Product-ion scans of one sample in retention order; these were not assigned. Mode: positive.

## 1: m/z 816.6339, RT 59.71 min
184.0104 ... 1.00
185.0163 ... 0.24
185.9959 ... 0.09
693.5751 ... 0.05
757.5721 ... 0.11
773.4940 ... 0.04

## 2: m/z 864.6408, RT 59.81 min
184.0084 ... 1.00
679.6449 ... 0.22
681.7414 ... 0.07
777.5783 ... 0.04
782.7103 ... 0.35
804.7119 ... 0.08
805.6908 ... 0.23
846.8817 ... 0.04

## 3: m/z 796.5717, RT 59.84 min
184.0732 ... 1.00
369.3363 ... 0.17
655.5662 ... 0.33

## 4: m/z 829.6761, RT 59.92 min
183.9725 ... 1.00
630.6512 ... 0.13
644.6464 ... 0.04
786.7687 ... 0.03
811.7393 ... 0.33

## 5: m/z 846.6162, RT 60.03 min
660.9395 ... 0.04
661.7472 ... 1.00
705.7170 ... 0.10
786.6446 ... 0.05
787.7039 ... 0.46
788.7358 ... 0.04
803.6794 ... 0.06

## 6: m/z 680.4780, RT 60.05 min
311.3755 ... 0.05
535.6793 ... 0.13
557.5692 ... 0.06
604.9478 ... 0.05
619.6353 ... 0.06
620.6215 ... 0.11
621.6783 ... 0.07
622.7307 ... 0.16
624.0250 ... 0.09
624.6572 ... 0.17
634.7936 ... 0.05
645.7104 ... 0.08
662.7213 ... 1.00
663.6972 ... 0.30

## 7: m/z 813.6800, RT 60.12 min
184.0078 ... 1.00
207.9411 ... 0.11
606.7598 ... 0.05
627.5154 ... 0.03
628.6299 ... 0.39
629.6318 ... 0.05
715.6165 ... 0.05
725.6498 ... 0.04
726.5948 ... 0.07
752.6707 ... 0.04
753.6370 ... 0.35
754.6503 ... 0.12
771.6139 ... 0.10
795.7246 ... 0.08

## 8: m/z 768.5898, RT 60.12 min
95.0851 ... 0.06
120.9660 ... 0.13
146.9817 ... 0.35
164.0082 ... 0.20
184.0731 ... 1.00
341.3045 ... 0.09
379.3200 ... 0.28
563.5390 ... 0.25
585.5224 ... 0.12
605.5496 ... 0.20
627.5311 ... 0.26
670.4736 ... 0.07
709.5129 ... 0.37
768.5942 ... 0.06

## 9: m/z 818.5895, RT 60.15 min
120.9659 ... 0.05
146.9817 ... 0.21
164.0083 ... 0.08
184.0731 ... 1.00
185.0770 ... 0.09
186.0776 ... 0.08
307.2986 ... 0.03
387.2892 ... 0.15
613.5540 ... 0.06
633.5807 ... 0.06
635.5367 ... 0.18
655.5646 ... 0.05
677.5467 ... 0.21
759.5283 ... 0.32

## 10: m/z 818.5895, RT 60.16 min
184.1282 ... 0.05
387.3747 ... 0.10
432.4143 ... 0.30
619.8149 ... 0.03
633.6978 ... 1.00
677.6984 ... 0.11
759.6697 ... 0.61
775.6235 ... 0.14
800.7239 ... 0.07

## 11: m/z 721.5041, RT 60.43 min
184.0037 ... 1.00
184.9904 ... 0.10
580.6508 ... 0.06
703.7692 ... 0.05

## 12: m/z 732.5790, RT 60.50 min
95.0852 ... 0.06
184.0732 ... 1.00
266.2840 ... 0.06
267.2875 ... 0.07
339.2892 ... 0.20
340.2927 ... 0.33
341.2952 ... 0.20
364.2610 ... 0.08
365.2641 ... 0.11
366.2669 ... 0.05
367.3205 ... 0.41
368.3239 ... 0.72
369.3266 ... 0.54
393.2953 ... 0.05

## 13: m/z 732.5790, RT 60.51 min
184.0263 ... 0.15
339.3378 ... 0.10
340.3391 ... 0.16
341.3384 ... 0.10
364.3206 ... 0.72
365.3168 ... 1.00
366.3035 ... 0.53
367.3586 ... 0.17
368.3548 ... 0.33
369.3625 ... 0.24
392.3583 ... 0.41
393.3465 ... 0.63
394.3167 ... 0.39
714.6768 ... 0.47

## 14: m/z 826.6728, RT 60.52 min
120.9659 ... 0.05
164.0082 ... 0.06
184.0731 ... 1.00
185.0768 ... 0.17
186.0775 ... 0.07
222.0136 ... 0.06
487.2214 ... 0.05
685.5518 ... 0.11
783.5282 ... 0.10

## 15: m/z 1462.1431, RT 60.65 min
339.4003 ... 0.28
392.3882 ... 0.39
393.3297 ... 0.39
589.8089 ... 0.23
590.6649 ... 0.16
591.7366 ... 0.24
706.6820 ... 0.13
729.6533 ... 0.09
730.7207 ... 0.57
731.6780 ... 1.00
732.8184 ... 0.73
983.0773 ... 0.33
1305.3973 ... 0.11
1401.5201 ... 0.10

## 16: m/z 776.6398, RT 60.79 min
184.0437 ... 1.00
184.9862 ... 0.21
186.0053 ... 0.04
652.7202 ... 0.10

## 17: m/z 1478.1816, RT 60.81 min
706.7330 ... 0.31
746.6048 ... 0.38
748.7328 ... 0.41
760.8016 ... 0.28
772.8113 ... 0.73
774.8570 ... 1.00
875.7433 ... 0.29
876.8942 ... 0.19
915.8595 ... 0.22
956.8719 ... 0.24
957.7386 ... 0.21
1418.4338 ... 0.55
1419.3521 ... 0.17
1460.2695 ... 0.61

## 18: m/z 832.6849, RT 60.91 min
184.0165 ... 0.24
386.3334 ... 0.11
415.4316 ... 0.07
418.3535 ... 0.22
446.4122 ... 0.28
447.4332 ... 0.49
448.4263 ... 0.27
633.6954 ... 0.31
647.6965 ... 0.29
691.7251 ... 1.00
773.6793 ... 0.27
774.8304 ... 0.08
789.7751 ... 0.09
814.7267 ... 0.24

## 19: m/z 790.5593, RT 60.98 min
183.9959 ... 0.75
184.9685 ... 0.14
185.9996 ... 0.05
605.6190 ... 1.00
649.6526 ... 0.04
731.6478 ... 0.03
747.5943 ... 0.15

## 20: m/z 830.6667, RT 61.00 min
184.0731 ... 1.00
185.0768 ... 0.18
186.0776 ... 0.05
348.3620 ... 0.06
385.2732 ... 0.25
446.3387 ... 0.07

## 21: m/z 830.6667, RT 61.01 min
183.9730 ... 0.07
385.2642 ... 0.23
446.3483 ... 1.00
631.6417 ... 0.04
645.6374 ... 0.05
689.6151 ... 0.05
771.5631 ... 0.03
787.6036 ... 0.10
812.6797 ... 0.13

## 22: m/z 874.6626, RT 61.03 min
183.9634 ... 1.00
492.4006 ... 0.10
564.4967 ... 0.04
688.7142 ... 0.03
689.6820 ... 0.35
691.7045 ... 0.03
733.7564 ... 0.06
814.5076 ... 0.25
815.6285 ... 0.09
856.7019 ... 0.07

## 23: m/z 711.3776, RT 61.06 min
319.3433 ... 0.20
336.7482 ... 0.06
337.3694 ... 0.86
340.0209 ... 0.26
441.2916 ... 0.03
442.3724 ... 0.04
565.0129 ... 0.07
565.6646 ... 1.00
587.6593 ... 0.52
590.6897 ... 0.12
591.6626 ... 0.27
612.6851 ... 0.13
613.6451 ... 0.15
694.2242 ... 0.56

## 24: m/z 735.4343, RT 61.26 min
183.9757 ... 0.43
184.9351 ... 0.04
321.9819 ... 0.27
361.3648 ... 0.37
379.3444 ... 1.00
495.3941 ... 0.03
589.6006 ... 0.08
592.6285 ... 0.11
593.6349 ... 0.24
594.6509 ... 0.29
611.6060 ... 0.14
615.6830 ... 0.06
637.5968 ... 0.13
718.2932 ... 0.39

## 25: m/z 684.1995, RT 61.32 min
147.0655 ... 0.11
149.0448 ... 0.24
207.0321 ... 0.11
221.0843 ... 0.44
225.0427 ... 0.23
239.0949 ... 0.12
281.0509 ... 0.18
285.0095 ... 0.14
299.0613 ... 0.11
341.0175 ... 1.00
355.0695 ... 0.63
359.0282 ... 0.63
400.9842 ... 0.15
429.0881 ... 0.40

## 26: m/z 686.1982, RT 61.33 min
149.0448 ... 0.34
221.0842 ... 0.69
225.0429 ... 0.32
341.0175 ... 0.94
342.0181 ... 0.56
343.0154 ... 0.91
355.0696 ... 0.72
356.0703 ... 0.45
357.0674 ... 0.79
359.0282 ... 0.56
361.0258 ... 0.57
429.0880 ... 0.52
430.0887 ... 0.42
431.0862 ... 1.00

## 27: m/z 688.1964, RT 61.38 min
149.0448 ... 0.34
221.0844 ... 0.40
223.0804 ... 0.33
341.0175 ... 0.35
342.0183 ... 0.41
343.0153 ... 1.00
344.0155 ... 0.46
345.0132 ... 0.36
357.0675 ... 0.59
358.0677 ... 0.29
359.0590 ... 0.28
361.0259 ... 0.64
362.0258 ... 0.26
431.0865 ... 0.32

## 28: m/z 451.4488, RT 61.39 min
359.4373 ... 0.05
377.4441 ... 0.14
379.4520 ... 0.04
397.4669 ... 1.00

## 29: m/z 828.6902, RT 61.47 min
120.9660 ... 0.21
145.9978 ... 0.05
164.0082 ... 0.30
184.0731 ... 1.00
335.3306 ... 0.08
463.2214 ... 0.04
489.2371 ... 0.12
648.6275 ... 0.05
665.5861 ... 0.06
687.5681 ... 0.29
705.5786 ... 0.04
785.5448 ... 0.29

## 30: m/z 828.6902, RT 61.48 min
184.0011 ... 0.07
442.3702 ... 0.07
468.4148 ... 0.03
629.6846 ... 0.05
666.7684 ... 0.61
687.6830 ... 0.17
705.7150 ... 0.09
785.6527 ... 1.00
786.2628 ... 0.03
810.7355 ... 0.04

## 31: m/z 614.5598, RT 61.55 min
264.2077 ... 0.06
313.2657 ... 0.22
314.2362 ... 0.47
315.2529 ... 0.28
339.2860 ... 0.17
340.2849 ... 0.37
341.2903 ... 0.29
357.0738 ... 0.04
359.1023 ... 0.04
578.7203 ... 0.06
579.5984 ... 1.00
595.5271 ... 0.04
596.5693 ... 0.18
597.5693 ... 0.87

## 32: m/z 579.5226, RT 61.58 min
135.1003 ... 0.14
149.1236 ... 0.10
151.1266 ... 0.10
239.2592 ... 0.50
240.2249 ... 0.40
247.2500 ... 0.24
248.2328 ... 0.22
265.2598 ... 1.00
266.2238 ... 0.98
313.3098 ... 0.13
314.2802 ... 0.12
321.2973 ... 0.17
322.2885 ... 0.24
504.5694 ... 0.21

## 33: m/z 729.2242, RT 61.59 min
337.2924 ... 0.12
339.3009 ... 0.20
340.3940 ... 0.19
390.3036 ... 1.00
391.3474 ... 0.60
392.3525 ... 0.45
393.4836 ... 0.16
669.6454 ... 0.38
670.7332 ... 0.27
685.5911 ... 0.32
686.7426 ... 0.13
710.7974 ... 0.27
711.7718 ... 0.73
712.7599 ... 0.16

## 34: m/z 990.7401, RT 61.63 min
426.0489 ... 0.11
648.7914 ... 0.70
655.5604 ... 0.11
796.9197 ... 0.10
802.8725 ... 0.09
810.7964 ... 0.33
828.6414 ... 0.15
866.8523 ... 0.09
928.8385 ... 0.09
930.8641 ... 0.15
931.7477 ... 0.09
932.7485 ... 0.18
972.8348 ... 1.00
973.7334 ... 0.12

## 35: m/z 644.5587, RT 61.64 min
114.9078 ... 0.09
149.8761 ... 0.09
187.8474 ... 0.10
219.0856 ... 0.10
261.8736 ... 0.12
308.2914 ... 0.11
311.9965 ... 0.12
339.2891 ... 1.00
340.2925 ... 0.83
361.2709 ... 0.25
362.2724 ... 0.24
535.6679 ... 0.10
606.2106 ... 0.11

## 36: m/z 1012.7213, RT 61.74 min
850.6735 ... 0.12
851.6778 ... 0.06
1012.7265 ... 1.00

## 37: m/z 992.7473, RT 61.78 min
385.4523 ... 0.14
577.7896 ... 0.13
635.6377 ... 0.20
648.8472 ... 0.16
649.7454 ... 0.12
650.8438 ... 0.21
731.5294 ... 0.20
774.7548 ... 0.14
810.8837 ... 0.20
838.8187 ... 0.12
932.9503 ... 0.31
934.6660 ... 0.17
974.9417 ... 1.00
975.8157 ... 0.50

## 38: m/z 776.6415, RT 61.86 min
184.0063 ... 1.00
184.9773 ... 0.20
185.9740 ... 0.04
652.6614 ... 0.20
776.6421 ... 0.04

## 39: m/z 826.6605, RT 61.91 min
183.9925 ... 1.00
184.9798 ... 0.11
185.9688 ... 0.03
221.9253 ... 0.04
627.6262 ... 0.12
685.6997 ... 0.09
725.5894 ... 0.07
767.6884 ... 0.04

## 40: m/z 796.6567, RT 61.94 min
146.9817 ... 0.31
164.0083 ... 0.08
184.0732 ... 0.36
250.2528 ... 0.15
252.2683 ... 0.19
264.2684 ... 1.00
282.2790 ... 0.09
591.5707 ... 0.26
613.5533 ... 0.14
616.6025 ... 0.17
618.6182 ... 0.08
633.5815 ... 0.07
655.5632 ... 0.08
737.5453 ... 0.56

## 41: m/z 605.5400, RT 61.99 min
135.0723 ... 0.10
149.0653 ... 0.09
247.2333 ... 0.23
248.2437 ... 0.20
265.2546 ... 1.00
266.2554 ... 0.92
267.2674 ... 0.16
321.3384 ... 0.20
322.3122 ... 0.21
339.3341 ... 0.08
340.3582 ... 0.11
530.6053 ... 0.27
531.5803 ... 0.09
548.6007 ... 0.07

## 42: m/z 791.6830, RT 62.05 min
183.9539 ... 1.00
184.9359 ... 0.15
773.7601 ... 0.03

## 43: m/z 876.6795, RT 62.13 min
184.0130 ... 1.00
184.8483 ... 0.03
564.6371 ... 0.05
592.1364 ... 0.03
691.7929 ... 0.05
693.6580 ... 0.04
735.7825 ... 0.29
775.7641 ... 0.04
794.8195 ... 0.08
816.6797 ... 0.08
817.6763 ... 0.09
858.8040 ... 0.06

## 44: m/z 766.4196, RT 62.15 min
120.9659 ... 0.23
146.9817 ... 0.17
164.0082 ... 0.41
184.0730 ... 1.00
279.2673 ... 0.06
294.3153 ... 0.09
295.3185 ... 0.09
321.3148 ... 0.08
323.3496 ... 0.06
603.5730 ... 0.12
625.5582 ... 0.09
668.4736 ... 0.15
707.4969 ... 0.15
723.5286 ... 0.46

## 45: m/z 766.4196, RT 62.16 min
184.0350 ... 0.09
406.4776 ... 0.05
428.3793 ... 0.04
603.7562 ... 0.03
625.6523 ... 0.21
643.8095 ... 0.03
668.6586 ... 0.16
707.6577 ... 0.43
723.6517 ... 1.00
748.7831 ... 0.04

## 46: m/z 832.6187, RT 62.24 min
359.2768 ... 0.13
387.2887 ... 0.09
420.3853 ... 0.05
446.3652 ... 0.40
472.4194 ... 0.08
474.4019 ... 1.00
633.7216 ... 0.04
647.6479 ... 0.03
691.6562 ... 0.04
773.5673 ... 0.04
789.6314 ... 0.04
814.6036 ... 0.19

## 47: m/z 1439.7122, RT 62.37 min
680.3817 ... 0.33
816.0941 ... 0.76
816.8540 ... 1.00
831.7120 ... 0.37
843.7739 ... 0.32
1015.6455 ... 0.34
1024.0908 ... 0.33
1268.0557 ... 0.52
1344.1508 ... 0.60
1355.3931 ... 0.37
1364.5861 ... 0.32
1420.7736 ... 0.90
1422.2498 ... 0.75
1423.3726 ... 0.47

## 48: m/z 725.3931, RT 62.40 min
333.3128 ... 0.30
339.9958 ... 0.26
351.3524 ... 1.00
706.9497 ... 0.05
708.2659 ... 0.47

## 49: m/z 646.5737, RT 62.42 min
313.2138 ... 0.04
387.2856 ... 0.11
389.2827 ... 0.07
611.6956 ... 0.21
628.6472 ... 0.13
629.6035 ... 1.00

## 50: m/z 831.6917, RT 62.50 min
184.0103 ... 1.00
668.8071 ... 0.04
669.7549 ... 0.20
690.6637 ... 0.06
708.6937 ... 0.04
787.6801 ... 0.07
788.6562 ... 0.44
813.7469 ... 0.37

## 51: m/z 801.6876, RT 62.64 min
183.9986 ... 1.00
184.9787 ... 0.04
660.6858 ... 0.27
783.7464 ... 0.12

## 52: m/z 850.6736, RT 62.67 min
124.9998 ... 0.07
184.0732 ... 1.00
850.6729 ... 0.68

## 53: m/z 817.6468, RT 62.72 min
184.0126 ... 1.00
184.9848 ... 0.19
632.7063 ... 0.05
654.7094 ... 0.03
655.6935 ... 0.27
758.6013 ... 0.03
799.8682 ... 0.05

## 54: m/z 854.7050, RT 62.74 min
184.0732 ... 0.40
185.0768 ... 0.07
222.0136 ... 0.03
670.6091 ... 0.13
671.6134 ... 1.00
794.6061 ... 0.05
795.6052 ... 0.72

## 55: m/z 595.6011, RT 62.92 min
309.3266 ... 0.13
310.3090 ... 0.53
311.3130 ... 1.00
312.3167 ... 0.44
327.3368 ... 0.14
328.3402 ... 0.25
329.3432 ... 0.11

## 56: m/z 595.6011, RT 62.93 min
311.3656 ... 1.00
312.3571 ... 0.12
327.4063 ... 0.45
328.3958 ... 0.68
329.3911 ... 0.19
576.7166 ... 0.24
577.7155 ... 0.19

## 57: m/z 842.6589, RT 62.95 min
183.9737 ... 1.00
657.6769 ... 0.08
783.6564 ... 0.04
787.4122 ... 0.32
799.5634 ... 0.03
824.7599 ... 0.03

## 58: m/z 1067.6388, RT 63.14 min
787.3303 ... 0.17
843.3928 ... 0.86
899.4556 ... 1.00
955.5179 ... 0.97
1011.5805 ... 0.17

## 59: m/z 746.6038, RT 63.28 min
184.0126 ... 1.00
605.6608 ... 0.56
703.6155 ... 0.06
728.7622 ... 0.04

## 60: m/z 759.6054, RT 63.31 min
184.0417 ... 0.21
340.3440 ... 0.04
364.3289 ... 0.07
365.3079 ... 0.09
366.3143 ... 0.03
392.3867 ... 0.07
393.3619 ... 0.10
394.3680 ... 0.05
396.4061 ... 0.04
420.4207 ... 0.10
421.3909 ... 0.17
422.3762 ... 0.09
619.6837 ... 1.00
742.7134 ... 0.08

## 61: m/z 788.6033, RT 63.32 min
184.0143 ... 1.00
603.6194 ... 0.10
646.7343 ... 0.04
647.7021 ... 0.30

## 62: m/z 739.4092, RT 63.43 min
339.9724 ... 0.24
347.3428 ... 0.35
365.3226 ... 1.00
592.6203 ... 0.04
614.6743 ... 0.05
618.6508 ... 0.10
619.6297 ... 0.23
640.5968 ... 0.11
641.6209 ... 0.10
720.7017 ... 0.04
721.7981 ... 0.13
722.4241 ... 0.31

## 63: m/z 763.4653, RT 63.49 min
183.9827 ... 0.53
185.0320 ... 0.08
322.0090 ... 0.23
389.3805 ... 0.41
407.4075 ... 1.00
506.1517 ... 0.07
578.6730 ... 0.07
620.7011 ... 0.11
621.6827 ... 0.42
622.6796 ... 0.27
643.7505 ... 0.07
665.6172 ... 0.12
745.8953 ... 0.11
746.5154 ... 0.16

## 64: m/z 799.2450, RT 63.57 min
184.0018 ... 0.78
185.0369 ... 0.07
618.7809 ... 0.05
657.6805 ... 0.19
658.8055 ... 0.08
711.7812 ... 0.04
738.4171 ... 0.09
739.7225 ... 1.00
740.6676 ... 0.23
755.6176 ... 0.10
756.6406 ... 0.04
763.8300 ... 0.05
780.9084 ... 0.11
781.8226 ... 0.12

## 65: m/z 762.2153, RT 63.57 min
149.0447 ... 0.10
184.0731 ... 1.00
185.0768 ... 0.12
221.0842 ... 0.06
281.0510 ... 0.09
282.0512 ... 0.06
283.0480 ... 0.10
299.0614 ... 0.05
301.0586 ... 0.06
341.0173 ... 0.04
343.0153 ... 0.09
357.0668 ... 0.05
361.0252 ... 0.05
417.0337 ... 0.06

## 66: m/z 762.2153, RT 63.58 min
184.0346 ... 0.48
281.0590 ... 0.31
282.0942 ... 0.26
283.0560 ... 0.47
284.0582 ... 0.16
431.1535 ... 0.27
432.1589 ... 0.15
433.1793 ... 0.17
504.1880 ... 0.11
505.1733 ... 0.42
506.1799 ... 0.27
507.1758 ... 0.45
620.7374 ... 1.00
621.7244 ... 0.22

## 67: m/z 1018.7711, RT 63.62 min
496.6060 ... 0.26
497.6931 ... 0.12
522.6704 ... 0.29
523.7795 ... 0.13
676.7508 ... 0.15
856.5864 ... 1.00
858.0285 ... 0.10
958.1071 ... 0.10
958.9709 ... 0.17
960.0555 ... 0.10
960.9543 ... 0.18
962.7681 ... 0.13
1000.9193 ... 0.97
1001.9277 ... 0.18

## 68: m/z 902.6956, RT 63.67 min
183.9900 ... 1.00
592.6324 ... 0.08
719.6701 ... 0.04
761.8474 ... 0.06
842.0889 ... 0.06
842.7314 ... 0.26
843.7360 ... 0.11
883.9516 ... 0.05
884.9291 ... 0.05

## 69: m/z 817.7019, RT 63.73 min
184.0000 ... 1.00
184.9897 ... 0.26
186.0031 ... 0.09
799.8041 ... 0.23

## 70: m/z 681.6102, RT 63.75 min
90.0997 ... 0.42
95.0849 ... 0.69
109.1005 ... 0.77
215.2510 ... 0.51
251.2773 ... 0.46
311.2367 ... 1.00
326.2189 ... 0.53
476.3739 ... 0.47
518.9351 ... 0.48
625.4818 ... 0.70
653.5684 ... 0.52

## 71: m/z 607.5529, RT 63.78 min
135.0854 ... 0.12
151.1420 ... 0.10
247.2960 ... 0.23
248.2748 ... 0.20
249.2976 ... 0.11
265.2861 ... 1.00
266.2716 ... 0.90
267.2777 ... 0.45
268.2895 ... 0.34
321.3523 ... 0.16
322.3339 ... 0.22
341.3767 ... 0.11
342.3685 ... 0.13
532.6851 ... 0.23

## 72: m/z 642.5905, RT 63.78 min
96.8849 ... 0.10
122.8612 ... 0.12
201.1357 ... 0.10
264.2683 ... 0.48
278.2841 ... 0.23
292.2975 ... 0.13
355.2803 ... 0.14
383.3096 ... 0.16
467.9945 ... 0.10
565.9476 ... 0.11
575.4418 ... 0.13
600.6283 ... 0.11
624.6176 ... 1.00

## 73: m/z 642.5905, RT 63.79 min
264.3336 ... 0.08
340.3872 ... 0.23
341.3969 ... 0.32
342.4083 ... 0.28
383.3305 ... 0.18
397.4895 ... 0.09
537.6602 ... 0.09
582.5204 ... 0.11
583.5425 ... 0.11
584.4985 ... 0.18
606.7032 ... 0.11
607.6786 ... 0.70
624.7756 ... 1.00
625.6373 ... 0.70

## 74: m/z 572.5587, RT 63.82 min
95.0852 ... 1.00
117.1355 ... 0.49
132.0174 ... 0.59
135.1039 ... 0.59
148.0283 ... 0.55
153.9915 ... 0.59
299.3240 ... 0.56
407.8021 ... 0.76
450.2108 ... 0.59

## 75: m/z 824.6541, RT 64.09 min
120.9662 ... 0.10
146.9819 ... 0.22
164.0085 ... 0.37
184.0734 ... 0.36
619.6024 ... 0.28
620.6058 ... 0.08
641.5854 ... 0.14
661.6132 ... 0.19
683.5947 ... 0.30
684.5986 ... 0.11
765.5765 ... 1.00
766.5802 ... 0.31
781.5716 ... 0.16
824.6489 ... 0.31

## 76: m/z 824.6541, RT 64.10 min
644.7330 ... 0.04
683.7217 ... 0.10
765.6423 ... 1.00
766.2807 ... 0.03
781.6236 ... 0.21

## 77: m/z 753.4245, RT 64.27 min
340.0726 ... 0.22
361.4226 ... 0.39
379.3961 ... 1.00
735.8288 ... 0.08
736.5289 ... 0.22

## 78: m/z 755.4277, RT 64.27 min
340.0325 ... 0.18
341.0056 ... 0.09
342.0340 ... 0.17
361.4109 ... 0.35
363.4384 ... 0.28
379.4157 ... 1.00
380.4460 ... 0.54
381.4316 ... 0.64
695.5267 ... 0.29
696.6270 ... 0.20
698.8334 ... 0.04
711.7361 ... 0.07
736.6233 ... 0.09
738.3026 ... 0.72

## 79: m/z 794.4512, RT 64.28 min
120.9659 ... 0.06
146.9817 ... 0.12
164.0082 ... 0.11
184.0731 ... 1.00
589.5555 ... 0.03
735.5289 ... 0.09
751.5596 ... 0.09

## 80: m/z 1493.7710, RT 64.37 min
603.8483 ... 0.20
646.9624 ... 0.13
734.9364 ... 0.23
757.6741 ... 0.26
776.9680 ... 0.29
797.9382 ... 0.12
875.4641 ... 0.23
891.4730 ... 0.45
893.6255 ... 1.00
916.8789 ... 0.13
919.6066 ... 0.18
1248.2007 ... 0.15
1321.9550 ... 0.23
1476.2759 ... 0.27

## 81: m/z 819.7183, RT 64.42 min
184.0397 ... 1.00
184.9958 ... 0.27
186.0087 ... 0.09
760.6930 ... 0.03
801.8779 ... 0.12

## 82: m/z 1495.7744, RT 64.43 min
623.7311 ... 1.00
739.7537 ... 0.48
798.9590 ... 0.33
871.6320 ... 0.41
873.7432 ... 0.42
891.7588 ... 0.34
893.7261 ... 0.65
897.4468 ... 0.66
899.5582 ... 0.37
922.5963 ... 0.32
1334.2908 ... 0.37
1380.4158 ... 0.27
1436.3138 ... 0.32
1437.2552 ... 0.27

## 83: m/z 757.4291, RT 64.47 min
280.9445 ... 0.10
341.0460 ... 0.15
361.4018 ... 0.10
365.3927 ... 0.13
381.4240 ... 0.70
391.3489 ... 0.13
429.0844 ... 0.11
623.4007 ... 0.10
671.0352 ... 0.09
697.5782 ... 1.00
698.6522 ... 0.47
713.6074 ... 0.23
739.7361 ... 0.50
740.5176 ... 0.51

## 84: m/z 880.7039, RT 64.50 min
184.0733 ... 1.00
185.0769 ... 0.20
186.0778 ... 0.06
880.7117 ... 0.69

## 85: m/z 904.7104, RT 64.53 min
183.9797 ... 1.00
184.9758 ... 0.03
592.6138 ... 0.06
721.7859 ... 0.05
763.8679 ... 0.15
817.7080 ... 0.03
822.7343 ... 0.07
843.7792 ... 0.07
844.7062 ... 0.33
845.7358 ... 0.18
885.8382 ... 0.05
886.8992 ... 0.08
887.7993 ... 0.07

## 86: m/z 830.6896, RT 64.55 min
184.0124 ... 1.00
185.0063 ... 0.23
186.0654 ... 0.07
689.7642 ... 0.19
771.6573 ... 0.07
787.6002 ... 0.08
812.9404 ... 0.06

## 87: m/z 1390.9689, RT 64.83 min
658.7646 ... 0.34
728.7247 ... 0.42
825.9008 ... 0.34
938.9332 ... 0.79
1053.0464 ... 0.29
1232.4291 ... 0.64
1329.3905 ... 0.34
1330.2285 ... 0.34
1331.3243 ... 0.62
1332.6635 ... 0.30
1355.0754 ... 0.41
1356.2979 ... 0.36
1372.5271 ... 0.91
1373.4183 ... 1.00

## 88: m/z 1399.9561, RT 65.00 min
573.7078 ... 0.50
575.6885 ... 0.77
576.6456 ... 0.48
601.7450 ... 0.43
823.6725 ... 1.00
824.6404 ... 0.72
825.7194 ... 0.85
826.6327 ... 0.45
850.7935 ... 0.52
851.7695 ... 0.87
852.6224 ... 0.49
1381.4086 ... 0.50
1382.2858 ... 0.80
1394.9242 ... 0.37

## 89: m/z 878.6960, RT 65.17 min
184.0078 ... 1.00
737.7572 ... 0.36
818.7604 ... 0.40
819.7264 ... 0.23

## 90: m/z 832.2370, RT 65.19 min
149.0449 ... 0.25
184.0734 ... 0.17
221.0845 ... 0.48
225.0429 ... 0.14
239.0952 ... 0.13
266.9992 ... 0.11
281.0513 ... 0.47
285.0098 ... 0.16
299.0616 ... 0.28
341.0179 ... 0.27
355.0699 ... 1.00
359.0287 ... 0.16
400.9845 ... 0.12
415.0370 ... 0.23

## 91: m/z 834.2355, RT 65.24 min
147.0655 ... 0.18
149.0447 ... 0.42
221.0842 ... 0.67
225.0426 ... 0.19
239.0951 ... 0.20
281.0508 ... 0.54
282.0511 ... 0.20
283.0480 ... 0.22
299.0612 ... 0.34
341.0168 ... 0.23
355.0695 ... 1.00
356.0701 ... 0.56
357.0673 ... 0.70
417.0340 ... 0.19

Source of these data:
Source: Homo sapiens
Instrument: LTQ Orbitrap Velos
Preparation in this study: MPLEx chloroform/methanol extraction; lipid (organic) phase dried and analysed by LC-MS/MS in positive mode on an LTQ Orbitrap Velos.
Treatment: icMERS-CoV infection
Method: lipidomics, positive mode
Time: 7 hours
Material: Calu-3 2B4 cells
Title: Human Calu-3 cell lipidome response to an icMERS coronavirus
